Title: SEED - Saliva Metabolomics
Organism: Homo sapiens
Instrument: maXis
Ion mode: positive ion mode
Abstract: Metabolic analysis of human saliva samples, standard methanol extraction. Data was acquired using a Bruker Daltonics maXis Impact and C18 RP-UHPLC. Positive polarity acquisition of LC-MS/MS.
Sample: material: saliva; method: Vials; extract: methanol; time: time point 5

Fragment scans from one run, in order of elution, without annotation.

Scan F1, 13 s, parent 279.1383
strong (>30%): 164.9302 180.9034 212.8516
medium (5-30%): 110.0720 124.9375 142.9482 158.9229 182.9045 196.8790

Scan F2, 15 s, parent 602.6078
strong (>30%): 112.8957 114.8929 212.8524
medium (5-30%): 122.9248 196.8775 214.8505 234.8332 254.8184 256.8148 264.8444 276.8197 278.8146 292.7938 294.7914 334.7763 336.7783 338.8201 344.8091 350.7531 352.7545 354.7898 360.8000 366.7260 370.7662 376.7736 412.7521 414.7515 436.7262

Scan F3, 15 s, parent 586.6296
strong (>30%): 112.8958 114.8924 212.8524
medium (5-30%): 116.8914 122.9243 196.8784 214.8495 218.8594 234.8343 250.8062 256.8150 264.8446 276.8221 286.8473 292.7937 294.7899 302.8237 308.7647 320.8047 336.7806 338.8198 350.7538 352.7539 354.7936 368.7252 370.7664 376.7608 494.6967

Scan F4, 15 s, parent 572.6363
strong (>30%): 112.8956 114.8932 212.8519 292.7928
medium (5-30%): 116.8920 122.9241 191.9819 196.8783 214.8507 218.8600 234.8360 264.8461 266.8417 276.8197 286.8473 294.7901 302.8228 308.7675 310.7638 336.7833 338.8171 352.7535 354.7941 360.7788 366.7246 368.7228 370.7653 376.7731

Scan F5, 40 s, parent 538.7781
strong (>30%): 127.0868 155.0820 226.1192 244.1296
medium (5-30%): 70.0649 126.0550 128.0894 129.1025 130.0508 147.0765 156.0856 167.1181 195.1128 198.1244 245.1319 252.1347 283.1422 323.1705 340.1625 357.1891 372.2274 409.1854 413.2136 437.1811 454.2053 461.7425 462.2412 510.2676

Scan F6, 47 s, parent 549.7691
strong (>30%): 127.0871 155.0818 244.1293 549.7692
medium (5-30%): 70.0653 126.0548 128.0897 130.0490 147.0767 156.0823 195.1128 245.1315 252.1340 301.1516 398.2049 424.2112 424.7047 472.7325 473.2345 493.2179 541.2562
weak (<5%): 148.0791 226.1181 227.1046 266.1110 379.1721 476.7328 521.2592

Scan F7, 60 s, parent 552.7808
strong (>30%): 127.0865 155.0819 475.7440
medium (5-30%): 70.0652 128.0903 147.0771 156.0842 195.1136 226.1192 244.1293 252.1351 427.2179 427.7206 476.2443 476.7479 506.7508 524.2700 552.7770
weak (<5%): 115.0875 126.0557

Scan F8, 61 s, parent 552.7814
strong (>30%): 127.0867 155.0820 475.7443
medium (5-30%): 70.0648 128.0904 156.0850 226.1192 244.1297 252.1346 427.2177 427.7173 476.2450 552.7814
weak (<5%): 195.1139 198.1236 476.7463 506.7504 524.2689

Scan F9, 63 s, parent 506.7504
strong (>30%): 127.0865 506.7504
medium (5-30%): 70.0646 155.0821 244.1278 385.1884 442.7211 443.2248 484.2406 484.7429 498.2345 498.7422
weak (<5%): 112.0859 128.0908 147.0768 156.0844 252.1342 371.1913 385.6909 394.1949 394.6957 421.2039 421.7058 433.7190 443.7220 476.2246 477.2304 499.2343

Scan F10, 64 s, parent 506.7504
strong (>30%): 442.7220 506.7501
medium (5-30%): 70.0646 127.0863 155.0815 244.1306 385.1894 443.2218 484.2395 484.7443 498.2374 498.7397
weak (<5%): 128.0901 147.0768 156.0839 252.1352 266.1111 371.1914 385.6885 394.1956 394.6973 421.1974 433.7215 443.7238 476.2256 477.2262 485.2440 499.2387

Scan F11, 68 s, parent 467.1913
strong (>30%): 127.0869 288.1167 332.1338 388.1568 403.1615 444.6808 445.1807 458.6768 459.1773 467.1906
medium (5-30%): 70.0650 155.0810 244.1296 302.1158 323.1242 365.1508 370.1957 379.1512 380.1565 394.1546 403.6636 421.1556 429.6774 430.1768 435.6755 436.1711 443.6717 459.6784

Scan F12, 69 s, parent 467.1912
strong (>30%): 70.0649 127.0866 288.1169 332.1343 394.1562 403.1612 403.6647 444.6789 445.1796 458.6782 459.1797 467.1905
medium (5-30%): 155.0811 224.0885 244.1309 323.1272 379.1511 379.6504 380.1568 388.1548 394.6565 421.1614 429.6732 430.1721 435.6745 436.1698 445.6819 449.6749

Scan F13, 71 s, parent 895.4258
strong (>30%): 895.4264
medium (5-30%): 155.0821 244.1299 380.1932 565.2724 634.2934 635.2817 652.3034 653.3087 741.3503
weak (<5%): 127.0862 226.1185 252.1343 269.1620 331.1620 437.2151 454.2422 498.2298 508.2507 516.2422 541.2733 548.2452 566.2767 636.2830 742.3548 838.4021 877.4141 878.4028

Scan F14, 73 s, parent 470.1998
strong (>30%): 127.0868 155.0817 288.1164 403.1622 444.6793 458.6794 459.1810 467.1913 467.6912 470.1989
medium (5-30%): 70.0649 244.1314 289.1177 302.1141 314.1192 323.1266 332.1348 379.1547 380.1603 388.1579 394.1588 403.6605 421.1538 429.6751 436.1721 436.6782 445.1831 468.1954

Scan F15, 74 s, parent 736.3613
strong (>30%): 736.3597
medium (5-30%): 110.0713 197.1035 214.1304 257.1252 258.1093 275.1357 412.1959 496.2628 585.2990 585.8002 599.2974 599.7967 607.8091 608.3094 663.3262 663.8267 727.8488 728.3496 728.8503
weak (<5%): 167.0930 241.0831 266.1253 380.1705 439.2426 526.2372 608.8150 664.3268

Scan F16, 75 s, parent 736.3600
strong (>30%): 736.3592
medium (5-30%): 110.0714 197.1039 214.1304 241.0822 257.1249 258.1094 275.1355 412.1956 496.2625 526.2362 585.2990 585.8007 599.2971 599.7960 607.8094 608.3109 663.3248 663.8272 664.3279 727.8476 728.3491 728.8524
weak (<5%): 167.0927 226.1187 266.1229 439.2427 727.3544

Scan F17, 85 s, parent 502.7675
strong (>30%): 244.1298 341.1823
medium (5-30%): 70.0649 98.0602 112.0865 126.0552 127.0872 147.0767 157.1092 162.1146 167.1183 176.1110 192.1131 195.1131 209.1386 226.1191 227.1030 237.1367 245.1323 254.1620 294.1564 342.1872 366.2167 397.2216 451.2789 479.2732 492.7726 493.2741

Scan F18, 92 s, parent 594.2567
strong (>30%): 127.0870 155.0826 244.1299
medium (5-30%): 70.0638 128.0903 147.0774 198.1249 226.1176 227.1020 245.1339 252.1355 269.1612 283.1386 324.1186 341.1876 380.1559 451.2344 508.2508 517.2189 535.2535 540.2433 551.2144 552.2336 565.7482 566.2436 585.7471 594.2592
weak (<5%): 115.0882

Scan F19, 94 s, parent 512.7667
strong (>30%): 70.0652 127.0866 155.0824 244.1305 503.7646
medium (5-30%): 98.0601 112.0875 147.0774 157.1088 173.0938 195.1137 237.1335 252.1328 266.1112 419.2079 434.2327 435.7297 440.2411 449.7287 482.7477 485.2498 491.2458 491.7479 502.2442 503.2614 504.2672 505.2432 505.7430

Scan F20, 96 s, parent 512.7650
strong (>30%): 70.0656 127.0868 155.0810
medium (5-30%): 112.0875 126.0547 128.0907 140.0803 156.0874 157.1086 167.1198 173.0923 237.1402 244.1303 254.1587 266.1102 372.1631 387.1925 419.1976 439.7358 441.2220 449.7294 482.7393 491.2540 491.7458 503.7662 504.2600 505.2492 505.7495

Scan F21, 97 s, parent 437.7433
strong (>30%): 127.0866 129.1022 155.0818 186.1241 244.1296 283.1772 380.2298
medium (5-30%): 70.0651 98.0601 126.0554 128.0893 147.0767 156.0859 167.1180 187.1276 195.1136 227.1032 245.1328 252.1336 284.1794 312.1784 372.2249 381.2325

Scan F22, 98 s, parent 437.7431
strong (>30%): 70.0649 127.0867 129.1023 155.0818 186.1240 244.1296 283.1768 380.2298
medium (5-30%): 98.0599 126.0552 128.0895 147.0768 156.0852 167.1185 195.1134 227.1026 245.1328 252.1353 284.1797 312.1798 372.2246 381.2328
weak (<5%): 130.0500 172.1084

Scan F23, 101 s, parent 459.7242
strong (>30%): 70.0651 127.0863 155.0825 335.1555 335.6534 344.1649 434.2090 457.2202 459.7256
medium (5-30%): 147.0750 191.0426 191.1171 213.1244 244.1289 252.1301 266.1125 271.1113 280.1201 310.1761 336.1547 344.6625 392.6868 393.1839 425.6984 434.7023 448.2060 448.7034 456.7159

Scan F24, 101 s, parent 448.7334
strong (>30%): 127.0866 155.0819
medium (5-30%): 70.0654 126.0544 128.0896 147.0781 156.0856 226.1199 227.1011 244.1289 252.1322 291.1447 323.1728 343.1742 388.1979 389.1848 402.2115 420.2209 421.2254
weak (<5%): 130.0500 292.1295

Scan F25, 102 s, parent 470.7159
strong (>30%): 470.7146
medium (5-30%): 70.0662 155.0809 244.1324 388.1959 416.1873 440.2306 462.1988 464.2294 467.7073 468.2051 468.7050
weak (<5%): 127.0871 410.1786 417.2032 456.7193 461.7037

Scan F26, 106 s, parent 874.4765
strong (>30%): 874.4794
medium (5-30%): 155.0818 252.1342 349.1891 380.2315 477.2862 623.3519 631.3576 720.4058
weak (<5%): 126.0566 127.0866 156.0809 244.1305 253.1395 283.1772 350.1938 372.2331 381.2336 446.2373 478.2825 503.2567 526.3025 624.3530 632.3594 633.3615 721.4078 722.4085 857.4637

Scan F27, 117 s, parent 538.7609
strong (>30%): 127.0866 147.0773 155.0819 244.1293
medium (5-30%): 70.0648 126.0546 130.0489 156.0847 198.1231 209.0930 213.1241 226.1204 227.1025 229.0899 245.1346 252.1378 274.0911 283.1420 349.1860 354.1742 357.1516 409.1832 437.1796 454.2040 477.2489 535.2662 535.7415 536.2401

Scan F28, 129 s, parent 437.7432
strong (>30%): 70.0649 127.0870 129.1021 155.0815 186.1241 244.1298 283.1771 380.2287
medium (5-30%): 98.0606 126.0547 128.0890 147.0766 156.0841 167.1182 172.1093 195.1137 196.1104 245.1322 252.1342 284.1826 372.2245 381.2307
weak (<5%): 213.1219 227.1037

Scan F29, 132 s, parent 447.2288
strong (>30%): 70.0654 110.0717 127.0871 147.0778 155.0825 169.0971 226.1186 243.1452 244.1300 323.1736 340.1978
medium (5-30%): 84.0437 98.0598 126.0537 130.0512 148.0791 172.1107 227.1038 238.1595 266.1481 324.1750 326.1863 334.1642 335.1473 354.1794 363.1414 411.2403 423.2342

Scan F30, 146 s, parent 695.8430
strong (>30%): 244.1291
medium (5-30%): 147.0764 185.0924 226.1189 227.1025 245.1322 271.1514 331.1609 496.2608 553.2821 695.8424
weak (<5%): 130.0496 157.0963
